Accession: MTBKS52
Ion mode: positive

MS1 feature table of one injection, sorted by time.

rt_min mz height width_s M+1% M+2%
16.19 445.332 1.9e1 6 - -
16.19 764.522 1.1e1 6 - -
16.20 676.682 4.6e1 12 - -
16.20 553.550 4.6e1 7 - -
16.20 658.634 4.3e1 3 - -
16.20 519.478 1.3e1 5 - -
16.21 540.559 5.3e1 4 - -
16.21 688.672 3.7e1 12 - -
16.21 679.694 3.4e1 4 - -
16.21 510.496 3.4e1 4 - -
16.21 539.549 3.4e1 6 - -
16.21 584.610 3.2e1 4 - -
16.21 683.629 2.3e1 3 - -
16.21 570.471 2.0e1 5 - -
16.21 557.585 1.5e1 5 - -
16.21 124.085 1.1e1 12 - -
16.22 633.613 5.0e1 13 - -
16.22 642.588 3.7e1 5 - -
16.22 686.658 3.6e1 6 - -
16.22 535.517 2.8e1 4 - -
16.22 705.699 2.3e1 4 - -
16.22 730.739 1.7e1 5 - -
16.22 697.595 1.3e1 4 - -
16.23 666.666 4.8e1 7 - -
16.23 637.645 3.8e1 3 - -
16.23 569.589 3.6e1 7 - -
16.23 186.988 2.1e1 4 - -
16.23 477.415 1.4e1 4 - -
16.24 243.888 3.7e1 3 - -
16.24 589.561 3.4e1 4 - -
16.24 612.650 2.5e1 3 - -
16.24 393.310 1.5e1 3 - -
16.24 619.450 1.5e1 6 - -
16.24 101.509 1.3e1 7 - -
16.24 718.606 9.1e0 4 - -
16.24 534.506 4.5e1 15 - -
16.24 631.592 4.5e1 5 - -
16.24 146.984 4.3e1 33 - -
16.24 678.696 4.3e1 7 - -
16.24 621.622 3.8e1 5 - -
16.24 586.530 3.6e1 7 - -
16.24 587.541 2.9e1 13 - -
16.24 702.685 2.8e1 5 - -
16.24 559.495 2.4e1 7 - -
16.24 456.444 1.1e1 4 - -
16.25 644.617 5.1e1 13 - -
16.25 184.989 3.9e1 16 - -
16.25 556.587 3.6e1 4 - -
16.25 572.508 2.7e1 4 - -
16.25 141.000 2.4e1 3 - -
16.25 533.495 2.0e1 5 - -
16.25 525.507 2.0e1 4 - -
16.26 548.515 4.6e1 6 - -
16.26 603.554 4.2e1 5 - -
16.26 714.692 3.0e1 7 - -
16.26 532.482 2.9e1 3 - -
16.26 355.289 1.8e1 3 - -
16.26 528.563 1.8e1 5 - -
16.26 744.730 1.5e1 6 - -
16.27 565.560 4.8e1 5 - -
16.27 510.503 4.3e1 4 - -
16.27 553.558 4.1e1 7 - -
16.27 541.552 2.4e1 4 - -
16.27 542.426 1.7e1 3 - -
16.27 105.956 1.6e1 10 - -
16.28 406.332 5.2e1 5 - -
16.28 664.671 5.1e1 6 - -
16.28 591.567 5.0e1 9 - -
16.28 549.518 4.4e1 45 - -
16.28 512.518 4.0e1 4 - -
16.28 575.535 3.3e1 5 - -
16.28 357.266 2.8e1 4 - -
16.28 547.498 2.7e1 9 - -
16.28 527.539 2.3e1 5 - -
16.28 505.446 2.1e1 5 - -
16.28 504.445 1.5e1 3 - -
16.29 595.591 4.1e1 3 - -
16.29 692.689 3.8e1 7 - -
16.29 670.632 3.8e1 13 - -
16.29 521.480 2.4e1 4 - -
16.29 571.498 2.0e1 6 - -
16.29 507.474 1.8e1 5 - -
16.29 514.529 1.5e1 4 - -
16.30 524.524 5.4e1 8 - -
16.30 567.566 5.3e1 15 - -
16.30 605.581 4.4e1 3 - -
16.30 563.537 4.0e1 10 - -
16.30 473.362 2.0e1 5 - -
16.30 645.617 3.5e1 9 - -
16.30 665.663 3.3e1 4 - -
16.30 613.568 3.2e1 4 - -
16.30 525.523 3.2e1 13 - -
16.30 313.248 2.8e1 5 - -
16.30 528.426 2.2e1 7 - -
16.30 339.346 2.1e1 8 - -
16.31 624.637 5.5e1 3 - -
16.31 526.537 4.3e1 3 - -
16.31 728.698 3.3e1 8 - -
16.31 686.665 3.3e1 6 - -
16.31 689.662 2.9e1 8 - -
16.31 452.405 1.3e1 3 - -
16.32 658.626 5.0e1 15 - -
16.32 704.709 3.5e1 4 - -
16.32 512.526 3.5e1 3 - -
16.32 641.583 2.9e1 3 - -
16.32 677.675 2.6e1 4 - -
16.32 336.333 2.3e1 5 - -
16.32 730.733 1.5e1 3 - -
16.33 614.559 4.9e1 8 - -
16.33 171.153 1.4e1 4 - -
16.33 284.912 1.4e1 6 - -
16.34 664.655 4.9e1 5 - -
16.34 510.498 4.6e1 9 - -
16.34 406.336 4.6e1 8 - -
16.34 668.640 3.3e1 5 - -
16.34 703.692 1.9e1 8 - -
16.34 112.518 1.5e1 5 - -
16.35 579.572 5.3e1 19 - -
16.35 401.291 3.0e1 9 - -
16.35 663.471 2.9e1 5 - -
16.35 643.602 2.7e1 3 - -
16.35 547.509 2.7e1 4 - -
16.35 732.572 1.4e1 3 - -
16.35 548.522 5.0e1 28 - -
16.35 588.545 4.8e1 7 - -
16.35 656.617 4.3e1 3 - -
16.35 599.530 2.5e1 6 - -
16.35 496.490 2.1e1 4 - -
16.35 518.467 2.0e1 5 - -
16.35 371.282 2.0e1 6 - -
16.36 624.645 5.8e1 7 - -
16.36 561.513 3.0e1 5 - -
16.36 217.111 2.1e1 6 - -
16.36 669.626 1.7e1 6 - -
16.36 327.259 1.5e1 5 - -
16.37 593.585 5.5e1 16 - -
16.37 607.595 5.3e1 4 - -
16.37 536.519 5.0e1 5 - -
16.37 575.541 3.6e1 4 - -
16.37 140.996 3.4e1 8 - -
16.37 601.548 3.3e1 5 - -
16.37 509.487 1.9e1 3 - -
16.37 429.338 1.9e1 6 - -
16.37 355.286 1.8e1 5 - -
16.37 100.014 1.5e1 6 - -
16.37 142.992 1.4e1 3 - -
16.38 603.571 4.5e1 3 - -
16.38 520.493 3.4e1 5 - -
16.38 663.668 2.9e1 5 - -
16.38 583.611 2.6e1 6 - -
16.38 684.650 2.6e1 7 - -
16.38 720.734 1.9e1 3 - -
16.38 732.756 1.8e1 5 - -
16.38 408.365 1.3e1 3 - -
16.38 481.438 1.3e1 4 - -
16.38 478.433 1.2e1 2 - -
16.39 621.615 5.0e1 9 - -
16.39 678.684 4.8e1 9 - -
16.39 651.659 3.2e1 6 - -
16.39 313.241 3.0e1 6 - -
16.39 675.664 3.0e1 6 - -
16.39 763.531 2.1e1 3 - -
16.39 518.477 2.0e1 4 - -
16.39 141.989 1.4e1 5 - -
16.39 380.354 1.2e1 4 - -
16.40 644.604 5.3e1 6 - -
16.40 540.552 4.7e1 9 - -
16.40 526.528 3.9e1 8 - -
16.40 441.340 2.8e1 8 - -
16.40 497.492 2.8e1 5 - -
16.40 661.652 2.7e1 7 - -
16.40 102.132 2.5e1 10 - -
16.40 665.439 2.0e1 5 - -
16.40 477.401 1.2e1 4 - -
16.40 250.188 1.1e1 5 - -
16.40 577.547 4.5e1 6 - -
16.40 633.599 4.1e1 4 - -
16.40 688.683 3.6e1 8 - -
16.40 512.528 3.6e1 4 - -
16.40 401.298 3.4e1 3 - -
16.40 111.519 2.4e1 9 - -
16.40 102.086 2.0e1 5 - -
16.40 514.535 1.9e1 7 - -
16.40 170.098 1.5e1 16 - -
16.40 402.306 1.4e1 6 - -
16.40 469.440 1.2e1 4 - -
16.41 630.601 5.4e1 14 - -
16.41 540.547 4.4e1 6 - -
16.41 676.667 3.8e1 5 - -
16.41 565.555 3.5e1 3 - -
16.42 551.537 4.3e1 4 - -
16.42 690.675 4.1e1 4 - -
16.42 563.528 3.6e1 7 - -
16.42 555.576 3.0e1 4 - -
16.42 547.491 2.8e1 4 - -
16.42 714.677 2.6e1 4 - -
16.42 136.026 2.2e1 13 - -
16.43 660.640 4.8e1 8 - -
16.43 628.581 4.7e1 11 - -
16.43 652.668 4.6e1 8 - -
16.43 539.534 3.6e1 5 - -
16.43 573.515 2.9e1 6 - -
16.43 686.674 2.7e1 5 - -
16.43 523.502 2.5e1 9 - -
16.43 571.477 2.3e1 5 - -
16.43 584.501 2.2e1 6 - -
16.44 623.632 4.4e1 12 - -
16.44 617.582 4.1e1 12 - -
16.44 702.687 3.6e1 4 - -
16.44 171.150 2.3e1 4 - -
16.44 341.272 2.2e1 5 - -
16.45 593.579 5.2e1 5 - -
16.45 603.564 4.7e1 7 - -
16.45 526.538 4.3e1 15 - -
16.45 546.504 3.7e1 8 - -
16.45 704.711 2.5e1 4 - -
16.45 726.673 1.9e1 4 - -
16.45 641.598 1.9e1 5 - -
16.45 927.269 1.7e1 4 - -
16.45 384.353 1.2e1 3 - -
16.46 554.563 5.3e1 5 - -
16.46 616.587 5.2e1 6 - -
16.46 581.582 4.5e1 11 - -
16.46 510.508 3.8e1 6 - -
16.46 391.300 2.1e1 4 - -
16.46 507.479 2.0e1 5 - -
16.46 524.517 4.7e1 9 - -
16.46 139.993 3.4e1 11 - -
16.46 532.488 2.9e1 9 - -
16.46 535.513 2.7e1 6 - -
16.46 243.886 2.6e1 6 - -
16.46 380.338 1.7e1 6 - -
16.46 533.343 1.3e1 7 - -
16.46 245.887 1.3e1 5 - -
16.47 610.621 5.8e1 12 - -
16.47 562.537 5.5e1 13 - -
16.47 579.559 4.6e1 4 - -
16.47 522.499 4.2e1 12 - -
16.47 536.511 3.6e1 4 - -
16.47 663.644 3.3e1 4 - -
16.47 494.478 2.7e1 6 - -
16.47 657.606 2.6e1 4 - -
16.47 380.344 2.1e1 3 - -
16.47 112.519 1.0e1 5 - -
16.48 538.540 5.7e1 5 - -
16.48 565.546 5.0e1 3 - -
16.48 624.629 4.8e1 4 - -
16.48 645.618 3.6e1 7 - -
16.48 599.526 2.8e1 6 - -
16.48 313.236 2.6e1 7 - -
16.48 714.697 2.5e1 3 - -
16.48 700.695 2.5e1 5 - -
16.48 673.647 2.0e1 4 - -
16.48 371.276 1.8e1 4 - -
16.48 577.410 1.6e1 7 - -
16.49 664.672 5.6e1 13 - -
16.49 579.574 5.2e1 4 - -
16.49 586.533 2.9e1 8 - -
16.49 496.486 2.7e1 6 - -
16.49 273.170 2.0e1 4 - -
16.49 494.814 9.1e0 3 - -
16.50 565.556 4.7e1 3 - -
16.50 621.613 4.5e1 7 - -
16.50 637.635 4.0e1 3 - -
16.50 705.672 3.2e1 4 - -
16.50 706.718 2.6e1 6 - -
16.50 744.607 1.9e1 5 - -
16.50 407.333 1.5e1 4 - -
16.50 339.360 1.1e1 4 - -
16.51 605.579 5.1e1 9 - -
16.51 607.615 4.1e1 5 - -
16.51 654.608 4.1e1 6 - -
16.51 406.343 3.4e1 4 - -
16.51 598.616 2.8e1 8 - -
16.51 750.528 2.1e1 6 - -
16.51 536.521 5.5e1 25 - -
16.51 551.536 4.1e1 12 - -
16.51 684.647 3.5e1 4 - -
16.51 513.517 2.5e1 3 - -
16.51 170.101 1.5e1 6 - -
16.51 477.416 1.3e1 6 - -
16.51 149.020 1.1e1 8 - -
16.52 338.344 5.6e1 9 - -
16.52 577.541 4.7e1 4 - -
16.52 558.493 2.8e1 6 - -
16.52 498.502 2.7e1 5 - -
16.52 443.343 2.5e1 6 - -
16.52 528.406 1.8e1 5 - -
16.52 171.155 1.0e1 4 - -
16.53 567.560 4.1e1 7 - -
16.53 357.268 3.3e1 13 - -
16.53 615.563 3.0e1 5 - -
16.53 629.582 2.9e1 7 - -
16.53 631.609 2.8e1 3 - -
16.53 927.250 1.5e1 4 - -
16.53 461.367 1.1e1 3 - -
16.54 550.530 5.7e1 13 - -
16.54 146.983 4.3e1 25 - -
16.54 674.658 4.2e1 6 - -
16.54 567.576 4.2e1 11 - -
16.54 649.645 3.6e1 4 - -
16.54 313.244 2.8e1 4 - -
16.54 537.518 2.8e1 4 - -
16.54 730.717 1.8e1 5 - -
16.54 105.958 1.6e1 6 - -
16.54 483.459 1.3e1 5 - -
16.55 628.585 4.4e1 5 - -
16.55 445.315 3.6e1 5 - -
16.55 103.959 3.4e1 26 - -
16.55 570.591 2.4e1 4 - -
16.55 734.722 1.9e1 4 - -
16.55 410.363 1.2e1 3 - -
16.56 605.578 5.0e1 6 - -
16.56 644.609 4.3e1 11 - -
16.56 401.290 3.8e1 12 - -
16.56 676.679 3.6e1 4 - -
16.56 547.506 2.9e1 7 - -
16.56 511.503 2.5e1 5 - -
16.56 624.203 2.3e1 4 - -
16.56 528.554 1.7e1 6 - -
16.57 534.502 3.9e1 6 - -
16.57 184.989 2.8e1 7 - -
16.57 527.536 1.6e1 5 - -
16.57 591.564 4.5e1 9 - -
16.57 522.508 4.2e1 8 - -
16.57 662.670 4.1e1 4 - -
16.57 612.181 2.8e1 5 - -
16.57 533.478 2.2e1 3 - -
16.57 243.889 1.7e1 6 - -
16.57 470.470 1.7e1 6 - -
16.57 250.182 1.6e1 3 - -
16.58 602.565 5.1e1 13 - -
16.58 579.567 4.5e1 4 - -
16.58 656.604 3.4e1 4 - -
16.58 553.547 3.2e1 5 - -
16.58 102.128 2.8e1 14 - -
16.58 413.282 2.6e1 4 - -
16.58 111.522 1.2e1 5 - -
16.59 538.536 5.6e1 11 - -
16.59 621.621 4.3e1 5 - -
16.59 633.608 3.6e1 7 - -
16.59 487.371 2.8e1 9 - -
16.59 611.645 2.1e1 7 - -
16.59 479.438 1.2e1 5 - -
16.59 112.088 8.1e0 4 - -
16.60 686.650 3.3e1 5 - -
16.60 659.629 2.9e1 12 - -
16.60 639.666 2.4e1 6 - -
16.60 712.653 2.2e1 4 - -
16.60 143.961 1.7e1 9 - -
16.60 619.438 1.4e1 5 - -
16.61 630.597 5.1e1 2 - -
16.61 589.548 4.6e1 30 - -
16.61 508.487 3.7e1 12 - -
16.61 658.621 3.7e1 3 - -
16.61 406.340 3.6e1 7 - -
16.61 385.304 3.0e1 3 - -
16.61 556.592 2.7e1 4 - -
16.61 577.376 2.5e1 3 - -
16.61 525.518 2.2e1 6 - -
16.61 462.405 1.0e1 4 - -
16.62 609.610 5.3e1 12 - -
16.62 554.568 5.3e1 25 - -
16.62 522.500 4.2e1 14 - -
16.62 629.570 4.0e1 4 - -
16.62 615.549 3.2e1 3 - -
16.62 112.018 3.0e1 5 - -
16.62 571.472 2.1e1 3 - -
16.62 217.111 2.0e1 9 - -
16.62 170.101 1.2e1 4 - -
16.62 724.670 1.1e1 4 - -
16.62 660.637 5.8e1 8 - -
16.62 644.623 5.7e1 6 - -
16.62 593.580 5.3e1 10 - -
16.62 646.631 4.8e1 6 - -
16.62 535.498 3.6e1 9 - -
16.62 670.626 3.3e1 8 - -
16.62 696.639 2.7e1 4 - -
16.62 557.473 2.5e1 9 - -
16.62 532.473 2.4e1 4 - -
16.62 545.483 2.3e1 5 - -
16.62 611.539 2.2e1 4 - -
16.62 481.450 1.5e1 6 - -
16.62 722.608 1.4e1 4 - -
16.63 664.663 5.3e1 6 - -
16.63 560.517 3.9e1 14 - -
16.63 512.513 3.4e1 6 - -
16.63 546.497 3.1e1 11 - -
16.63 663.653 3.1e1 4 - -
16.63 599.533 2.9e1 3 - -
16.63 136.024 2.4e1 8 - -
16.63 339.348 1.9e1 7 - -
16.63 751.513 1.6e1 5 - -
16.63 142.094 9.1e0 5 - -
16.64 624.641 5.2e1 8 - -
16.64 529.425 3.9e1 4 - -
16.64 577.548 3.8e1 7 - -
16.64 668.621 3.5e1 3 - -
16.64 481.459 1.9e1 5 - -
16.64 124.089 1.1e1 4 - -
